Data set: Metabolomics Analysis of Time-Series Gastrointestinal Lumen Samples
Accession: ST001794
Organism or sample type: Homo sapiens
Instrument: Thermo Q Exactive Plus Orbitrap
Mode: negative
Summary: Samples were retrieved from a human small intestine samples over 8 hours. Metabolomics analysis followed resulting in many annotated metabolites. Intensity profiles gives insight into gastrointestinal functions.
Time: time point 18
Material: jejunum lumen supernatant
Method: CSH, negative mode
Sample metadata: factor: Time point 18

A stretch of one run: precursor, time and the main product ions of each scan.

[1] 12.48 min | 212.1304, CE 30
92.049:35 / 134.026:5 / 136.042:24 / 141.000:39 / 146.096:52 /
148.112:100 / 156.011:24

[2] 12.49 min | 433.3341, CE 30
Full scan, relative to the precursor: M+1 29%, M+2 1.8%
112.878:29 / 118.968:31 / 199.964:100 / 331.265:91 / 373.313:35

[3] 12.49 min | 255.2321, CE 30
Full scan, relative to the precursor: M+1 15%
173.117:1 / 255.232:100

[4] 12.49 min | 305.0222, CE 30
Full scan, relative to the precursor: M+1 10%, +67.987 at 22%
141.015:100 / 211.928:4

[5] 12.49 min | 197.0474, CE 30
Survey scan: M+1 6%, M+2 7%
94.979:7 / 96.958:8 / 115.039:40 / 115.075:100 / 139.005:69 /
154.946:13 / 182.003:12

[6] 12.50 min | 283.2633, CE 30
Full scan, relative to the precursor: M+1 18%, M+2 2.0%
118.968:2 / 283.263:100

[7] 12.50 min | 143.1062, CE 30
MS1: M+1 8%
121.213:4 / 143.106:100

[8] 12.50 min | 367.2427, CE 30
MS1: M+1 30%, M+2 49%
161.073:45 / 202.220:46 / 202.986:100 / 217.003:98

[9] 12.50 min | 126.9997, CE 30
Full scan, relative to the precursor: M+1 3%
73.907:100 / 110.876:91

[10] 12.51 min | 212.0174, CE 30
92.049:31 / 134.027:5 / 136.042:23 / 141.000:31 / 146.096:51 /
148.112:100 / 156.011:21

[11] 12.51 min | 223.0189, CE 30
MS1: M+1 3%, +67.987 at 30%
141.015:100

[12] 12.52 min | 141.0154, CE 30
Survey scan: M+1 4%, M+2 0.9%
70.265:100 / 75.430:78

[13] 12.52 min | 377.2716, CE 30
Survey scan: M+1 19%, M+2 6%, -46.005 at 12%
70.024:87 / 109.540:86 / 126.663:85 / 131.071:100 / 162.610:89 /
285.471:93 / 311.894:87

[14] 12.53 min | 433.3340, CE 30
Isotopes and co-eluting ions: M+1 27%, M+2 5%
97.108:21 / 104.952:37 / 118.969:27 / 199.972:45 / 331.266:100 /
373.313:87 / 388.435:22

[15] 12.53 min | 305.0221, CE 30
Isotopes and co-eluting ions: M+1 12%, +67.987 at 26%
141.015:100 / 211.929:5

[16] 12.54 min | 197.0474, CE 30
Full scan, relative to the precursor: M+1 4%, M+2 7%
115.039:70 / 115.075:100 / 139.006:55 / 182.003:13

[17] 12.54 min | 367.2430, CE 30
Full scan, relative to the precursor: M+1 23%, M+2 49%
154.901:59 / 162.100:61 / 167.965:60 / 202.209:68 / 202.986:97 /
217.002:100 / 266.310:69 / 290.355:60

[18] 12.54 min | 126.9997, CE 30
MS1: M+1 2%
89.122:99 / 97.946:100

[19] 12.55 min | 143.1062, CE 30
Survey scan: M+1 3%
128.345:5 / 128.531:5 / 143.106:100

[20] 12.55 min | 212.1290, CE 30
92.049:33 / 134.027:6 / 136.042:23 / 141.000:29 / 146.096:47 /
148.112:100 / 156.011:22

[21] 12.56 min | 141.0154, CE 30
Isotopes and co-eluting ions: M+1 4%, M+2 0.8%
70.243:98 / 83.612:98 / 90.047:83 / 107.719:100

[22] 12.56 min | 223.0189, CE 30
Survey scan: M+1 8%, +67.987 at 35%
141.015:100

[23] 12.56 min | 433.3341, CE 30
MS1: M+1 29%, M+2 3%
94.990:19 / 104.952:25 / 197.883:100 / 231.988:21 / 263.884:18 /
331.265:41 / 373.314:81

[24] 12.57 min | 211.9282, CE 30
92.049:30 / 136.042:21 / 141.000:33 / 146.096:51 / 148.112:100 /
156.011:23

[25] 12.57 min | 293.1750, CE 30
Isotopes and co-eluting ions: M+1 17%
71.012:7 / 136.088:8 / 192.115:13 / 193.158:49 / 220.146:31 /
221.154:83 / 236.105:100 / 249.184:22 / 293.176:36

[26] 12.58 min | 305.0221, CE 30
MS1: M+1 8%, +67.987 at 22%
141.015:100

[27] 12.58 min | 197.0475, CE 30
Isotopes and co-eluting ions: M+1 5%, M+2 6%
94.979:12 / 115.039:29 / 115.075:100 / 139.006:42 / 154.946:12

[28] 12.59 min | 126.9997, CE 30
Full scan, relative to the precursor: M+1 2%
83.147:90 / 108.387:100

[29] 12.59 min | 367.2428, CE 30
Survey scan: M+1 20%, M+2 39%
92.927:32 / 100.944:34 / 202.986:100 / 217.002:38 / 221.838:33

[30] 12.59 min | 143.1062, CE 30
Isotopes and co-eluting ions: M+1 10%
70.989:4 / 126.191:4 / 127.750:4 / 143.106:100

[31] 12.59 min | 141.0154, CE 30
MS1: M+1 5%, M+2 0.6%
73.959:100 / 98.191:96

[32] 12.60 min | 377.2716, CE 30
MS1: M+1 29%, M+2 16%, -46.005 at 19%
72.648:92 / 110.653:100

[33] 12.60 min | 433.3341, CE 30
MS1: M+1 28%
101.021:28 / 118.968:29 / 200.841:46 / 219.787:26 / 331.267:100 /
364.163:25 / 375.900:24

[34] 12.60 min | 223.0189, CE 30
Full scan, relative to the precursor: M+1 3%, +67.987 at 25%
141.015:100

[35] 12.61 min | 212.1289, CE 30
92.049:33 / 134.027:5 / 136.042:25 / 141.000:32 / 146.096:47 /
148.112:100 / 156.011:22

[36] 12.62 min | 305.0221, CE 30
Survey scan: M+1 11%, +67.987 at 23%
141.015:100

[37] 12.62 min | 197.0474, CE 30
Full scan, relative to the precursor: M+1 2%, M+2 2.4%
115.039:44 / 115.075:100 / 139.006:15 / 154.946:15

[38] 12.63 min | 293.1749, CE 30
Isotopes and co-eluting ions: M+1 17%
71.012:9 / 94.924:4 / 136.088:4 / 192.115:12 / 193.159:62 /
220.146:36 / 221.154:100 / 236.104:100 / 249.185:19 / 293.176:44

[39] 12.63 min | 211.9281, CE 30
92.049:33 / 134.026:6 / 136.042:22 / 141.000:33 / 146.096:51 /
148.112:100 / 156.011:23

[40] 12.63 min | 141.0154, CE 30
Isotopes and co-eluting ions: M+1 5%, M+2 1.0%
84.973:77 / 92.118:78 / 92.984:100 / 104.101:73 / 114.966:82 /
120.942:75 / 121.029:79 / 132.008:81 / 134.108:85 / 137.162:77

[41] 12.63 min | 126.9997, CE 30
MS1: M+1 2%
82.306:100 / 96.506:60 / 101.191:73

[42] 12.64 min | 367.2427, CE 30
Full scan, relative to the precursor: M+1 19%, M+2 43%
83.623:41 / 89.845:48 / 90.530:41 / 201.419:94 / 202.986:100 /
217.002:88 / 258.160:52

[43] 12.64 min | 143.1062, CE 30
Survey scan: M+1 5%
123.788:6 / 143.106:100

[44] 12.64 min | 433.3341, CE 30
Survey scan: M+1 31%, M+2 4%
91.072:21 / 104.952:29 / 176.011:21 / 205.239:20 / 286.022:26 /
331.267:100 / 373.315:41

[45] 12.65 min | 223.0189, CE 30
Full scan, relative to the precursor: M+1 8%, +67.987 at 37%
141.015:100

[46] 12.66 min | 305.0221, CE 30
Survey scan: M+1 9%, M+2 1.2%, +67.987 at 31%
141.015:100

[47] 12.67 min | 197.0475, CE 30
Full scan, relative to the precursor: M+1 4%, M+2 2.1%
94.979:14 / 115.039:66 / 115.075:100 / 128.144:11 / 139.006:45 /
148.934:10 / 154.946:23

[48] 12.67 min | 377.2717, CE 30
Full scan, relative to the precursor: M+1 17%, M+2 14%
79.656:95 / 88.768:99 / 90.200:95 / 100.180:100 / 336.912:100

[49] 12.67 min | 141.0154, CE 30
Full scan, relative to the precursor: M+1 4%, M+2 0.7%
83.000:94 / 85.817:90 / 118.474:89 / 118.867:100 / 134.455:90

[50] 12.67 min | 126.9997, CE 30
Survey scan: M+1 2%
77.588:100

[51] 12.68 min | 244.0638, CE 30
115.919:5 / 166.031:12 / 184.042:100

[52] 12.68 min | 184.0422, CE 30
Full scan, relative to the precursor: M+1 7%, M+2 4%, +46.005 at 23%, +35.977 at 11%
76.969:6 / 78.984:1 / 94.979:4 / 148.021:1 / 166.032:10 /
166.086:1 / 182.027:2 / 184.042:100

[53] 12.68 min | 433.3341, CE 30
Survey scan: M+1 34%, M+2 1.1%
118.968:29 / 145.816:21 / 197.186:100 / 205.156:18 / 294.881:17 /
331.265:33 / 387.187:20

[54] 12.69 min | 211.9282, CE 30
92.049:28 / 134.027:5 / 136.042:23 / 141.000:28 / 146.096:46 /
148.112:100 / 156.011:20

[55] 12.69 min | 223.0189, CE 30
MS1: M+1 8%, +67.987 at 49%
141.015:100

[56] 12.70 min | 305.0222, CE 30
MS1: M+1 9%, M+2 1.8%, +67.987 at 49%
141.015:100

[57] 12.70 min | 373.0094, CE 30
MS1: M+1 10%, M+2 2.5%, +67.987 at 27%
127.000:100 / 141.015:73 / 209.003:5

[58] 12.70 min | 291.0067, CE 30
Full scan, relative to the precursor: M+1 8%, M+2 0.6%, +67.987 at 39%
127.000:100 / 141.015:48

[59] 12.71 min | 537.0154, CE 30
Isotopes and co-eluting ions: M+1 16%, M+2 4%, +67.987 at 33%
127.000:76 / 141.015:100 / 209.003:12 / 223.019:10 / 291.007:14 /
305.022:6

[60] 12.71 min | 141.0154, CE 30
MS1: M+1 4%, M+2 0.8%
118.337:100

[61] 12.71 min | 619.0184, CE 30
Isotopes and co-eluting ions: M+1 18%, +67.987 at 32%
127.000:60 / 141.015:100 / 209.003:11 / 223.019:10 / 291.007:17 /
305.023:11 / 373.010:6

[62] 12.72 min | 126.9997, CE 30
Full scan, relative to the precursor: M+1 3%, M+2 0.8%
71.750:100 / 76.023:85 / 118.972:87 / 121.286:90

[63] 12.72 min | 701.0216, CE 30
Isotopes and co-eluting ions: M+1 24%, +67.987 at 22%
127.000:54 / 141.015:100 / 209.002:11 / 223.020:14 / 291.007:21 /
305.022:17 / 373.011:10

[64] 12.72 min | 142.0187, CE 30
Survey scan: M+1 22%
101.352:85 / 117.513:100 / 117.550:88 / 135.717:86 / 137.305:85

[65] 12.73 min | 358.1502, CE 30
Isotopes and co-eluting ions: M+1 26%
166.032:10 / 184.042:100 / 298.129:56

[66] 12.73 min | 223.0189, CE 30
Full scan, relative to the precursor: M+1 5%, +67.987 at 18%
99.005:5 / 141.015:100

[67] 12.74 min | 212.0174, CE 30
92.049:31 / 134.027:6 / 136.042:24 / 141.000:35 / 146.096:47 /
148.112:100 / 156.011:21

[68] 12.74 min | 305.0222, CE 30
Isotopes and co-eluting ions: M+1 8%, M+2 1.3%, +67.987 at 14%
141.015:100 / 141.050:4

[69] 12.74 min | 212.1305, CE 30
92.049:32 / 134.027:6 / 136.042:26 / 141.000:36 / 146.096:47 /
148.112:100 / 156.011:24

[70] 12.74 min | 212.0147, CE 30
92.049:32 / 134.027:5 / 136.042:24 / 141.000:33 / 146.096:50 /
148.112:100 / 156.011:22

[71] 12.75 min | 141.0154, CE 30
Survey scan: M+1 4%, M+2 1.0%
82.781:90 / 87.810:100 / 101.358:86

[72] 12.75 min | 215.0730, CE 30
92.049:1 / 93.052:1 / 138.037:1 / 142.996:1 / 143.999:1 /
147.099:6 / 149.116:10 / 154.946:19 / 172.956:2 / 215.073:100

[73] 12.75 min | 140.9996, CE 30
75.133:41 / 99.005:100 / 111.239:48 / 115.920:84 / 116.789:59

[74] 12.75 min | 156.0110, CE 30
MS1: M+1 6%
92.049:47 / 156.011:100

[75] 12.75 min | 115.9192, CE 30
83.563:2 / 99.924:28 / 115.919:100

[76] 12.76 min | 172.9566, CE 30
154.946:100 / 172.956:19

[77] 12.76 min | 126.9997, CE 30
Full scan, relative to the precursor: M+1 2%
70.608:79 / 72.698:93 / 78.738:91 / 86.356:77 / 89.565:77 /
103.257:92 / 115.551:87 / 119.757:100

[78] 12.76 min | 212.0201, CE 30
92.049:34 / 134.027:6 / 136.042:26 / 141.000:34 / 146.096:46 /
148.112:100 / 156.011:24

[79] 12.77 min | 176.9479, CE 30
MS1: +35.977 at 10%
94.979:4 / 156.942:100 / 158.937:7 / 176.948:17

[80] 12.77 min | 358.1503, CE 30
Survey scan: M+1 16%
125.093:6 / 149.107:6 / 166.032:10 / 184.042:100 / 201.258:8 /
298.129:60 / 301.781:6

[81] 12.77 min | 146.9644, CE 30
71.188:89 / 74.033:100 / 99.387:85 / 109.234:77 / 111.843:89

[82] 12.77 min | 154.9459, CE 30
72.992:36 / 73.028:5 / 134.974:18 / 136.077:2 / 154.946:100

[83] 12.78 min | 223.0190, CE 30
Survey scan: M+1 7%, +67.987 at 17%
99.005:4 / 141.015:100 / 197.875:5

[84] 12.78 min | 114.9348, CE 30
114.935:100 / 115.075:2

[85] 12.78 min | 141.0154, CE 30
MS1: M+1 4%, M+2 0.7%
74.271:84 / 85.640:87 / 95.032:92 / 102.475:100 / 102.950:90

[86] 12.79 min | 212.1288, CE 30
92.049:28 / 134.027:6 / 136.042:23 / 141.000:29 / 146.096:47 /
148.112:100 / 156.011:22

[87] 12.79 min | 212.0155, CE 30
92.049:29 / 134.026:4 / 136.042:22 / 141.000:34 / 146.096:41 /
148.112:100 / 156.011:21

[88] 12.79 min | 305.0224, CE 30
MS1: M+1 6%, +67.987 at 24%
141.015:100

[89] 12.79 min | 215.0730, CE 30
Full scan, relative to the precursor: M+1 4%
93.052:2 / 143.999:1 / 147.099:5 / 149.115:12 / 154.946:22 /
158.006:1 / 172.956:5 / 178.943:2 / 196.993:1 / 215.073:100

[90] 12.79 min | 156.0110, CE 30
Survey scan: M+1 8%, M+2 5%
92.049:45 / 156.011:100

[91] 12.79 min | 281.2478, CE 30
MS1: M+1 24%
85.667:1 / 281.248:100

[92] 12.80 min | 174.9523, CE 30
154.946:100 / 156.942:39 / 172.957:13 / 174.952:16

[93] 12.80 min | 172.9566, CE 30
154.946:100 / 172.957:21

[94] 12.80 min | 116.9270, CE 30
76.083:2 / 91.940:1 / 99.924:28 / 116.926:100

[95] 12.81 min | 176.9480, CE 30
156.942:100 / 158.937:7 / 176.948:19

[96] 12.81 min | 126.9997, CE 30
70.211:96 / 79.053:100

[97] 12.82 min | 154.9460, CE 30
72.992:15 / 134.974:11 / 154.946:100

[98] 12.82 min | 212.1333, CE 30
92.049:33 / 134.027:6 / 136.042:22 / 141.000:36 / 146.096:49 /
148.112:100 / 156.011:22

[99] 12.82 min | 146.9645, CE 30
83.953:82 / 93.217:83 / 103.632:100

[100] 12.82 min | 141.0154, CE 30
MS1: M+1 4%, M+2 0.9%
76.904:91 / 100.026:92 / 125.092:100 / 139.348:88
